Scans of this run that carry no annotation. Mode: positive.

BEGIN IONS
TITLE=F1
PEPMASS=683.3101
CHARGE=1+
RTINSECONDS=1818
184.1361 4
185.0455 3
264.2178 6
288.2646 3
291.3374 4
299.2917 4
309.2851 9
311.3420 4
343.3186 5
364.2664 6
365.3224 11
396.3860 5
397.4199 7
419.3364 3
475.4537 4
477.3914 5
500.3550 7
502.5800 5
503.5625 10
513.4604 5
521.4992 4
548.5161 17
549.4702 54
571.4247 5
595.1703 8
609.6164 6
623.5263 4
624.4544 75
626.5167 3
627.3775 45
637.4852 7
647.5013 6
648.3619 7
653.3881 4
665.4220 57
666.3215 100
END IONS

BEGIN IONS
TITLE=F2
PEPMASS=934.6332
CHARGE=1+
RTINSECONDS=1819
283.0235 11
284.0311 3
527.4084 7
547.4958 3
548.4128 4
587.6086 4
605.7316 3
637.5251 4
673.6176 11
674.6354 69
675.4855 9
676.5598 9
693.1946 24
694.8641 4
716.2584 4
731.5086 36
749.3615 100
772.4969 4
786.5068 6
787.6318 13
804.9034 11
805.5690 21
843.5285 8
861.4538 10
872.4976 3
875.3956 3
878.6397 4
880.5309 5
899.6572 12
916.6115 21
917.7509 8
END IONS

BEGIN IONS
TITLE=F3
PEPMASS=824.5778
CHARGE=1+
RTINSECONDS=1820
184.0119 32
255.1534 4
392.3078 3
482.4311 10
544.4135 4
551.5178 13
566.4951 5
611.5632 17
625.5531 22
639.5881 85
640.2680 3
683.5895 4
765.5868 3
788.6188 7
790.6813 4
806.5974 100
807.5838 7
END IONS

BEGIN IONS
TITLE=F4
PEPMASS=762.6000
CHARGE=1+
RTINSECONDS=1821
184.0045 25
184.9556 3
563.5574 3
577.5442 100
578.1613 5
605.5884 7
744.6254 81
745.3630 3
END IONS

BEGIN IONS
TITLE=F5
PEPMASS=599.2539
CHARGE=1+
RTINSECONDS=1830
225.1842 38
269.1792 5
313.2549 70
339.9413 21
543.3773 8
580.5967 5
581.6001 16
582.2465 100
END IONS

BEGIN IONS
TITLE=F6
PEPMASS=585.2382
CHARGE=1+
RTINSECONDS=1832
211.1617 29
269.1830 3
270.2325 4
297.1065 9
298.2355 11
299.2696 5
325.3018 4
339.9787 18
473.1873 4
528.3556 9
529.3347 36
566.5180 22
567.6102 41
568.2504 100
END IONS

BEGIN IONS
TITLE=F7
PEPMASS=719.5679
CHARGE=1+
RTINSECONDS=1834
184.0100 93
184.9094 4
463.3143 7
465.3502 19
701.6035 100
END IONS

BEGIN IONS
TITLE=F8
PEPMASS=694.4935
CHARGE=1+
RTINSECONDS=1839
184.0066 25
185.0324 3
309.3177 3
319.2748 7
337.2896 24
355.3323 4
514.5472 9
532.5045 4
582.3963 3
607.4163 100
637.6267 4
638.4033 31
676.5430 23
677.5104 3
694.4868 12
END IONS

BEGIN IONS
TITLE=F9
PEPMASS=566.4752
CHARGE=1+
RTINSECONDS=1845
295.1720 13
298.2922 83
316.3114 16
356.2279 6
440.3651 5
510.3869 8
528.4139 3
530.4289 4
548.5048 100
549.5240 8
END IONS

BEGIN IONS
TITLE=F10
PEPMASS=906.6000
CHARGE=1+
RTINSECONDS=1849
270.2630 6
283.0706 16
485.2182 7
498.3850 8
546.4735 7
598.6349 10
607.5872 8
621.5544 9
622.4001 9
624.6034 19
626.6348 10
635.3748 10
645.5913 7
646.5944 45
651.3636 6
703.6942 7
707.5624 8
720.3617 8
721.4943 7
769.3594 6
772.4856 6
786.4628 7
790.5989 9
794.3574 7
819.5770 10
833.4932 14
844.4081 7
846.7510 7
847.5599 9
850.4421 10
852.6674 8
860.8260 6
870.7941 26
871.7659 7
888.6772 100
889.7519 26
END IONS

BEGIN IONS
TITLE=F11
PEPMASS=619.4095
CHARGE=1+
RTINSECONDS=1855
145.0550 60
261.2278 4
265.2332 6
267.2634 4
279.2658 14
335.3417 5
341.3202 6
342.3088 5
363.1663 25
419.2355 56
475.3157 50
507.3089 5
531.4217 28
545.4954 9
563.3611 100
564.4275 3
583.5513 4
600.5546 4
601.5056 15
END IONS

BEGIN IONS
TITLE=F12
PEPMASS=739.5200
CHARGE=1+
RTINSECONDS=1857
154.9497 16
184.0140 53
185.0117 10
186.0741 6
195.0392 5
205.1685 6
211.0305 19
219.1556 7
247.1831 23
265.2017 65
285.2014 13
303.1986 51
321.2861 26
364.2512 9
365.3282 7
375.2841 10
376.2675 18
401.2668 35
419.2304 28
457.3073 27
475.3926 55
529.5857 8
577.5833 6
598.5965 22
599.5875 9
603.5698 100
604.5777 6
627.5809 8
641.5315 19
665.3851 5
680.5250 12
683.4687 24
703.5898 10
720.8451 12
721.5595 66
722.5284 18
END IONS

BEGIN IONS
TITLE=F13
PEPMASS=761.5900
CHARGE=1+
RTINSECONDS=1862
183.9950 100
185.0294 17
506.4453 7
507.4492 4
522.3821 3
523.3449 4
576.5195 5
607.5775 20
743.5913 23
744.5398 3
END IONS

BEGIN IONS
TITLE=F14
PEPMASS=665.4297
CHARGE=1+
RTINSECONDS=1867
443.2330 8
499.3202 8
553.2681 5
591.3679 11
609.3386 63
647.4323 100
END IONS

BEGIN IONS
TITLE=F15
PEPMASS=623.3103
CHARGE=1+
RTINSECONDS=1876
267.2096 45
321.9965 22
511.2772 11
567.3271 100
568.0854 4
606.2314 79
END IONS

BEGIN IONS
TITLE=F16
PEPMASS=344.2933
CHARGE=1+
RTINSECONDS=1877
189.1349 1
231.1991 1
240.2873 1
257.1810 1
269.2960 1
270.2787 2
283.2937 1
287.1633 2
288.2293 11
298.2382 7
299.2933 1
312.1445 1
315.3208 1
316.2601 1
326.2415 6
327.1730 5
328.1273 1
329.2641 8
330.3108 5
344.2885 100
END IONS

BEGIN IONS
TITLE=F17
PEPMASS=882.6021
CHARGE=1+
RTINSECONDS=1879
183.9915 11
282.9854 19
287.0734 4
522.2982 5
557.7238 3
597.7119 5
600.5871 9
621.4760 13
622.5080 77
623.6570 7
627.6562 6
659.1825 3
683.5416 9
697.7543 6
699.5713 4
723.6144 5
724.5879 5
745.2327 3
778.5916 3
779.5621 4
784.6192 3
795.5589 15
819.7823 4
822.6407 5
823.6107 6
836.6553 6
846.7485 8
847.7123 6
864.6042 100
865.6019 11
END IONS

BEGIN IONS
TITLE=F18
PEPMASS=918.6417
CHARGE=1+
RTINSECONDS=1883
399.1633 10
455.2153 10
511.2893 22
565.1936 98
567.3510 5
621.2269 100
621.8323 4
623.2668 6
677.2694 66
733.3845 16
END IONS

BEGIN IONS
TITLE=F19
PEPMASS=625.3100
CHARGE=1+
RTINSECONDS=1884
203.1843 4
267.2067 36
268.2053 13
269.2433 19
322.0905 8
322.9989 5
323.9868 16
339.2730 100
341.2909 38
512.2943 3
513.2717 8
533.3570 5
567.4297 5
568.3675 36
569.3300 72
578.5465 7
579.5145 4
606.7076 7
607.6921 33
608.3121 78
END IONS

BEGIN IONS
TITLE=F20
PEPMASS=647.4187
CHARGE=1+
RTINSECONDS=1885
184.0178 6
233.1044 4
379.2900 3
423.1706 8
479.2507 35
480.2705 11
535.3375 50
536.3292 14
591.4032 100
592.4081 7
628.7276 6
629.5550 12
630.5093 4
END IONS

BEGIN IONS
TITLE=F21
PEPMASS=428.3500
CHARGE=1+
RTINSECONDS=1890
243.0244 20
288.2670 23
298.0668 5
299.0799 100
309.2557 4
311.3382 8
318.9515 4
340.9853 6
353.1174 3
353.7327 4
355.2123 98
372.2676 5
410.3637 19
411.2500 21
END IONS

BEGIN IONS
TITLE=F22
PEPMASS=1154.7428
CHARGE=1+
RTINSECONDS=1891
124.0216 6
140.0131 5
163.1111 21
165.0537 44
179.1047 8
190.7830 6
205.1215 8
208.8952 5
219.1732 100
221.1159 59
242.0405 5
263.7735 6
344.6713 4
378.2678 5
392.3673 5
415.1726 52
420.3052 5
434.9094 5
458.8163 5
471.2362 23
527.3006 21
563.2225 25
572.5450 5
579.2191 66
611.5067 5
619.2833 17
635.2802 33
675.3517 14
691.3453 38
726.5682 6
727.2712 10
731.4092 8
747.4088 18
783.3185 9
803.4567 8
836.1865 5
END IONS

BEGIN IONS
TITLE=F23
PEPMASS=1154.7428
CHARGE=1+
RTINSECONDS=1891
579.2113 9
635.3473 7
675.3631 4
691.3578 13
731.4827 4
745.2412 97
745.9583 3
747.4397 13
801.2851 100
802.0527 4
803.4137 8
857.3162 82
857.9886 3
859.5531 7
895.4774 5
913.4158 36
951.5557 13
969.4208 13
1007.6241 4
1063.7173 3
END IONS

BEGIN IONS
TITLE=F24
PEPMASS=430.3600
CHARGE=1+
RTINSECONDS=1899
244.0913 4
299.3402 5
300.2312 14
301.1249 16
311.3086 100
320.9236 4
328.3476 5
342.0122 6
355.2778 5
356.3945 19
357.2217 28
412.4760 14
413.3014 11
END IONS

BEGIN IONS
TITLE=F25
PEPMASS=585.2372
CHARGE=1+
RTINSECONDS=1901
473.2590 10
529.3141 100
529.9319 5
568.0094 15
END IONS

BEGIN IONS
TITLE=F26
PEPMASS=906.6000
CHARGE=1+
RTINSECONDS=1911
193.7905 5
282.8641 14
341.2922 6
481.4902 5
579.5310 4
584.3401 4
594.5378 7
605.5901 10
606.4589 4
626.5672 5
632.8381 5
645.4990 7
646.5273 67
647.5835 5
648.6021 5
650.6307 11
668.5300 5
687.8795 4
721.5710 6
759.4141 5
784.8481 4
788.5632 9
826.0477 4
833.2925 6
846.4349 14
847.7520 14
850.6594 6
857.5766 5
862.5887 11
870.6954 9
872.7562 10
877.0647 8
886.2544 5
888.6391 100
889.9476 16
898.1858 16
END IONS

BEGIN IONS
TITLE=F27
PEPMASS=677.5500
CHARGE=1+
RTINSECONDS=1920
184.0724 100
185.0760 29
186.0769 14
END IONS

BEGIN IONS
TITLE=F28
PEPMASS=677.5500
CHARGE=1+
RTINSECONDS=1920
184.0272 100
184.9962 36
186.0420 13
621.4736 8
659.5891 18
END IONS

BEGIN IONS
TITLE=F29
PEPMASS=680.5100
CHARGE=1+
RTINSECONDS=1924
184.0726 100
185.0762 27
186.0769 12
END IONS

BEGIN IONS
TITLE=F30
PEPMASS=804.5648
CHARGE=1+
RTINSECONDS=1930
184.0353 22
605.5699 100
606.1874 6
619.5990 26
786.6412 8
END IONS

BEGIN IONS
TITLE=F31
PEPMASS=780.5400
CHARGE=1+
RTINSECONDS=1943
184.0271 100
185.0125 21
185.9969 7
529.3477 5
547.3893 24
548.4011 12
639.5370 4
762.5914 3
END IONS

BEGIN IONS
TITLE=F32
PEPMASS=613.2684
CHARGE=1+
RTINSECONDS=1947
239.1978 46
339.9924 18
594.9960 3
596.2226 100
END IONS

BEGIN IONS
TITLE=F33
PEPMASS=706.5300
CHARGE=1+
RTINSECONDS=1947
184.0193 100
185.0050 16
186.0280 6
331.2915 4
339.9688 26
349.3335 16
496.1239 4
510.1243 4
524.0813 6
538.1869 7
552.1850 6
566.1514 7
580.3192 7
594.2659 8
608.2469 7
622.2372 5
636.2815 5
650.3982 15
688.5048 3
END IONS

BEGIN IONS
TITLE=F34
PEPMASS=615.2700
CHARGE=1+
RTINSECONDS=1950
239.1892 32
240.1888 13
241.1882 10
339.9516 5
341.0884 7
341.9751 13
596.7178 4
597.6039 29
598.2637 100
END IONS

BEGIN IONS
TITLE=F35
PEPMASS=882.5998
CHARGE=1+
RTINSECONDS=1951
184.0068 12
282.9581 32
284.2334 4
299.3240 4
392.2736 4
599.5404 6
600.6340 8
605.4526 4
621.6328 18
622.5135 89
623.6564 11
625.6807 4
627.5783 9
641.5121 6
682.7162 4
683.7729 15
692.6182 4
697.5373 18
699.6276 4
720.5938 13
721.6617 14
723.4957 6
739.4500 4
782.5125 5
784.6418 5
793.4611 4
795.4444 23
801.6055 4
822.4255 5
823.5255 9
836.7183 7
847.6208 5
848.8632 8
852.5660 6
864.6539 100
865.5529 19
END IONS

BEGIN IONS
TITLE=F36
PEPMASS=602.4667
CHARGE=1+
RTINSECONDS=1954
163.1781 3
263.1978 6
265.2187 8
313.2843 13
314.2549 8
315.2843 3
319.3666 4
341.3997 4
345.2736 9
346.3351 3
515.4474 4
546.3676 13
567.5093 4
570.5112 100
583.6320 4
584.5103 13
585.4920 8
END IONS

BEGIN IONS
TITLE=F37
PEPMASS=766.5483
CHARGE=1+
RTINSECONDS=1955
184.0129 100
364.2197 5
403.2645 10
406.3318 4
581.5955 6
625.5407 46
668.5139 4
679.5112 4
706.6055 5
707.5964 4
748.5967 25
749.5231 12
END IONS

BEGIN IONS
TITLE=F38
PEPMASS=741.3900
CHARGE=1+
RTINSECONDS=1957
95.0848 6
98.9835 3
109.1009 4
121.1017 3
155.0096 28
184.0725 100
185.0757 12
211.0357 12
END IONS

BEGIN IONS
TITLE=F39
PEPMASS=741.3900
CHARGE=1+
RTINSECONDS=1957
184.0321 12
265.2570 4
365.3085 4
600.6414 7
604.6816 3
605.6191 5
617.4978 12
682.5522 3
706.2294 7
722.9570 8
723.7083 19
724.3924 100
END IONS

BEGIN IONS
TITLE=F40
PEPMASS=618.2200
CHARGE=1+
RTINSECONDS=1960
239.1935 8
240.1986 10
241.2540 10
259.2089 10
264.3099 9
265.1808 11
268.3177 6
273.3018 8
277.2457 10
279.2996 18
280.1838 20
316.3591 6
327.3893 7
333.3315 9
339.3419 6
341.2610 100
342.2832 26
343.1410 7
347.2596 6
379.4042 5
427.4115 5
505.3604 7
543.4876 10
547.4637 5
558.5186 11
561.4377 31
562.3671 53
572.5793 5
573.5000 10
574.4691 8
582.5659 11
583.4948 7
599.5607 53
600.5322 69
601.4022 55
608.8616 6
END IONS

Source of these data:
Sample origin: Homo sapiens
Acquired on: LTQ Orbitrap Velos
Preparation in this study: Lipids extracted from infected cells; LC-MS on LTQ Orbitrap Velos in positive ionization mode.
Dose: MOI 5
Treatment: icSARS-CoV infection
Method: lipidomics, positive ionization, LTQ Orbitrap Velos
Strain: 2B4
Material: cells
Time: 72 h post-infection
Title: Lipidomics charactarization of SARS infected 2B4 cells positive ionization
